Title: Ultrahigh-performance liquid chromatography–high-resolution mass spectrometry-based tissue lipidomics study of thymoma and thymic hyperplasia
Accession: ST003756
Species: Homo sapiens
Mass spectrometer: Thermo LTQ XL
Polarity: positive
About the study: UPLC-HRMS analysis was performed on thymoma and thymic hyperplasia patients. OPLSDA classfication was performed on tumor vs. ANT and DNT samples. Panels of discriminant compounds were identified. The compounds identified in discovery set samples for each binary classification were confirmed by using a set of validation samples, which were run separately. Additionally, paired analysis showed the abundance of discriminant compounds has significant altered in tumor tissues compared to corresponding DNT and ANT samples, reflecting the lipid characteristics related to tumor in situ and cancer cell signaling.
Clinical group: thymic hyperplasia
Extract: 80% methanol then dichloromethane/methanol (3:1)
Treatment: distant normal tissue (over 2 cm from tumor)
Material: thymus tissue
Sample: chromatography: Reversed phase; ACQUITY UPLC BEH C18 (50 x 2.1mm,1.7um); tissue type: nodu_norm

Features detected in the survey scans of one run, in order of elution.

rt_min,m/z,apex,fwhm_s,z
17.56,905.878,8.6e3,6,1
17.56,899.745,4.8e3,7,1
17.56,906.810,4.6e3,11,-
17.58,860.804,8.0e3,5,-
17.58,198.684,6.4e3,24,-
17.59,880.860,5.9e3,23,-
17.59,873.730,3.6e3,13,-
17.61,502.290,1.1e4,7,1
17.61,752.555,5.5e3,7,1
17.63,786.767,1.2e4,6,1
17.63,480.306,5.4e3,6,-
17.63,702.540,3.9e3,6,-
17.64,888.834,5.4e3,9,1
17.66,892.830,3.6e4,8,-
17.66,920.861,2.8e4,8,1
17.66,478.291,1.7e4,6,1
17.66,946.876,1.7e4,9,1
17.66,728.556,9.9e3,7,1
17.66,862.819,7.9e3,8,1
17.66,890.849,4.5e3,9,1
17.68,116.143,6.7e4,27,-
17.68,894.846,2.2e4,11,-
17.68,919.848,1.4e4,12,-
17.68,864.835,4.5e3,10,1
17.68,972.891,3.9e3,8,1
17.70,885.784,9.7e3,7,1
17.70,196.807,7.5e3,6,-
17.70,836.805,6.3e3,9,1
17.71,100.986,2.9e4,7,-
17.71,937.894,4.6e3,6,-
17.71,901.757,4.4e3,6,-
17.73,806.792,3.7e3,8,1
17.77,986.908,1.1e4,10,1
17.78,960.892,5.8e4,7,1
17.78,810.763,4.2e3,7,-
17.80,100.762,2.4e4,6,-
17.80,103.877,1.8e4,5,-
17.80,100.874,1.2e4,5,-
17.80,103.988,8.6e3,5,-
17.82,911.799,8.2e3,6,1
17.82,937.884,6.8e3,5,-
17.86,145.169,5.9e4,12,-
17.93,913.816,3.8e3,5,-
